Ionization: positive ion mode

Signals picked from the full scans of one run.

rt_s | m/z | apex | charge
663 | 705.289 | 6.8e1 | -
664 | 689.284 | 6.7e1 | -
665 | 672.295 | 1.3e2 | -
668 | 140.989 | 8.8e1 | -
669 | 545.339 | 8.1e1 | -
669 | 717.407 | 5.6e1 | -
669 | 555.358 | 6.9e1 | -
669 | 397.376 | 5.7e1 | -
670 | 748.388 | 9.3e1 | -
670 | 186.977 | 6.5e1 | -
670 | 530.340 | 5.5e1 | -
670 | 478.283 | 2.3e2 | 1
671 | 511.328 | 1.0e2 | -
671 | 458.180 | 6.1e1 | -
671 | 447.265 | 1.9e2 | -
671 | 747.379 | 1.7e2 | -
671 | 781.333 | 5.5e1 | -
672 | 529.341 | 1.6e2 | -
672 | 707.384 | 1.2e2 | 1
672 | 383.149 | 7.1e1 | -
672 | 743.413 | 5.5e1 | -
672 | 527.325 | 1.2e2 | -
672 | 763.343 | 7.8e1 | -
673 | 742.425 | 8.8e1 | -
673 | 448.270 | 6.0e1 | -
673 | 382.149 | 1.3e2 | 2
673 | 671.368 | 6.0e1 | -
673 | 408.252 | 5.5e1 | -
674 | 657.288 | 5.7e1 | -
675 | 599.400 | 6.5e1 | -
675 | 627.269 | 6.1e1 | -
675 | 865.443 | 5.6e1 | -
675 | 408.257 | 6.1e1 | -
675 | 555.363 | 5.6e1 | -
676 | 631.406 | 5.6e1 | -
677 | 791.420 | 6.4e1 | -
677 | 186.975 | 6.3e1 | -
678 | 243.879 | 8.2e1 | -
678 | 140.992 | 7.8e1 | -
678 | 599.405 | 6.3e1 | -
678 | 631.394 | 5.5e1 | -
679 | 763.354 | 8.0e1 | -
680 | 613.397 | 6.9e1 | -
680 | 672.301 | 1.0e2 | -
681 | 599.399 | 8.0e1 | -
682 | 397.376 | 7.2e1 | -
682 | 154.964 | 5.4e1 | -
683 | 475.293 | 7.2e1 | -
683 | 398.162 | 5.6e1 | -
684 | 761.398 | 7.5e1 | -
684 | 756.434 | 7.0e1 | -
684 | 791.413 | 6.8e1 | -
684 | 527.327 | 1.5e2 | 1
684 | 761.390 | 7.8e1 | -
685 | 879.460 | 6.1e1 | -
685 | 545.336 | 1.3e2 | 1
685 | 145.953 | 7.5e1 | -
686 | 147.931 | 9.4e1 | -
686 | 140.989 | 9.1e1 | -
686 | 701.307 | 8.8e1 | -
686 | 631.395 | 5.9e1 | -
687 | 555.362 | 5.8e1 | -
688 | 700.302 | 5.5e1 | -
689 | 599.392 | 6.5e1 | -
689 | 353.264 | 5.7e1 | -
689 | 691.390 | 6.5e1 | -
689 | 791.428 | 6.1e1 | -
689 | 781.316 | 5.4e1 | -
690 | 545.337 | 1.0e2 | -
690 | 669.272 | 6.4e1 | -
690 | 186.978 | 6.3e1 | -
691 | 672.300 | 8.6e1 | -
691 | 397.371 | 7.1e1 | 1
691 | 673.389 | 5.4e1 | -
692 | 521.209 | 5.4e1 | -
692 | 140.993 | 6.9e1 | -
692 | 583.401 | 5.4e1 | -
693 | 613.402 | 9.9e1 | -
693 | 520.219 | 5.9e1 | -
694 | 649.394 | 5.7e1 | 1
695 | 149.021 | 5.6e1 | -
695 | 383.146 | 6.9e1 | -
696 | 111.518 | 7.1e1 | -
696 | 689.376 | 1.8e2 | -
697 | 140.988 | 1.0e2 | -
697 | 528.327 | 5.3e1 | -
697 | 763.354 | 8.7e1 | -
697 | 761.389 | 6.7e1 | -
698 | 690.380 | 8.8e1 | 1
698 | 489.253 | 6.9e1 | -
698 | 521.216 | 7.2e1 | -
698 | 773.423 | 6.2e1 | -
698 | 567.283 | 5.7e1 | -
699 | 791.419 | 6.8e1 | -
699 | 631.403 | 8.0e1 | -
699 | 615.399 | 5.7e1 | -
699 | 865.433 | 5.5e1 | -
700 | 521.333 | 6.9e1 | -
700 | 583.408 | 5.6e1 | -
700 | 520.724 | 5.7e1 | 1
701 | 655.262 | 5.6e1 | -
701 | 139.986 | 7.4e1 | -
703 | 489.261 | 7.1e1 | -
703 | 182.959 | 8.4e1 | -
705 | 785.459 | 5.5e1 | 1
705 | 425.186 | 7.2e1 | -
706 | 529.228 | 6.4e1 | -
707 | 397.377 | 8.9e1 | 1
707 | 615.403 | 5.6e1 | -
707 | 138.977 | 1.2e2 | -
708 | 100.010 | 1.2e2 | -
708 | 677.377 | 9.3e1 | -
708 | 641.422 | 8.6e1 | -
708 | 597.398 | 6.3e1 | 1
708 | 521.224 | 6.6e1 | -
708 | 803.476 | 5.5e1 | -
709 | 833.443 | 1.3e2 | -
709 | 659.373 | 7.4e1 | -
710 | 1039.520 | 6.4e1 | -
710 | 489.262 | 5.8e1 | -
710 | 861.447 | 5.4e1 | -
710 | 520.223 | 8.4e1 | -
710 | 600.410 | 7.4e1 | 1
710 | 186.977 | 5.7e1 | -
710 | 817.449 | 5.6e1 | -
711 | 454.283 | 2.2e2 | 1
711 | 689.272 | 6.6e1 | -
711 | 637.337 | 5.9e1 | -
711 | 543.350 | 5.5e1 | -
711 | 759.452 | 5.4e1 | -
711 | 637.350 | 6.6e1 | -
711 | 803.464 | 6.2e1 | -
711 | 689.282 | 6.1e1 | -
711 | 809.446 | 6.0e1 | -
711 | 835.444 | 6.0e1 | -
711 | 705.400 | 5.9e1 | -
711 | 756.435 | 5.9e1 | -
711 | 883.420 | 5.7e1 | -
711 | 671.270 | 5.6e1 | -
711 | 1034.570 | 5.4e1 | -
712 | 629.398 | 7.3e1 | -
712 | 583.401 | 7.1e1 | -
712 | 809.433 | 5.7e1 | -
712 | 395.235 | 5.4e1 | -
712 | 427.198 | 1.6e2 | -
712 | 497.333 | 1.2e2 | -
712 | 428.198 | 8.7e1 | -
712 | 147.932 | 8.7e1 | -
712 | 631.394 | 7.1e1 | -
712 | 663.384 | 6.2e1 | -
712 | 665.390 | 6.1e1 | -
713 | 595.388 | 7.8e1 | -
713 | 600.422 | 7.8e1 | -
713 | 877.459 | 7.2e1 | -
713 | 539.279 | 6.2e1 | -
713 | 867.419 | 9.4e1 | -
713 | 835.457 | 7.4e1 | -
713 | 503.326 | 6.6e1 | -
713 | 863.444 | 6.5e1 | -
713 | 693.372 | 6.0e1 | -
713 | 803.477 | 5.8e1 | -
713 | 649.384 | 5.4e1 | -
714 | 797.422 | 8.2e1 | -
714 | 819.471 | 1.1e2 | -
714 | 853.428 | 7.4e1 | 1
714 | 793.450 | 7.1e1 | -
714 | 701.287 | 6.7e1 | -
714 | 455.281 | 5.6e1 | -
714 | 675.371 | 5.4e1 | -
715 | 773.434 | 8.2e1 | -
715 | 427.700 | 7.6e1 | -
715 | 901.405 | 5.8e1 | -
715 | 888.509 | 5.5e1 | -
715 | 858.503 | 9.2e1 | -
715 | 461.315 | 5.6e1 | -
716 | 614.405 | 1.6e2 | -
716 | 140.992 | 9.5e1 | -
716 | 277.174 | 7.7e1 | -
716 | 645.392 | 7.2e1 | -
716 | 829.501 | 6.6e1 | -
716 | 617.420 | 6.2e1 | -
716 | 872.520 | 6.1e1 | -
716 | 815.442 | 9.0e1 | 1
716 | 893.461 | 9.0e1 | -
716 | 719.280 | 6.2e1 | 1
717 | 243.880 | 9.1e1 | -
717 | 856.503 | 6.5e1 | -
717 | 817.456 | 7.5e1 | -
717 | 489.255 | 6.1e1 | -
717 | 522.351 | 5.4e1 | -
718 | 687.275 | 8.6e1 | -
718 | 867.401 | 8.2e1 | -
718 | 528.224 | 5.8e1 | -
718 | 454.287 | 1.6e2 | -
718 | 522.242 | 9.4e1 | -
718 | 832.428 | 9.0e1 | -
718 | 469.271 | 6.0e1 | 1
718 | 705.398 | 5.4e1 | -
719 | 397.373 | 7.4e1 | -
719 | 417.181 | 6.2e1 | -
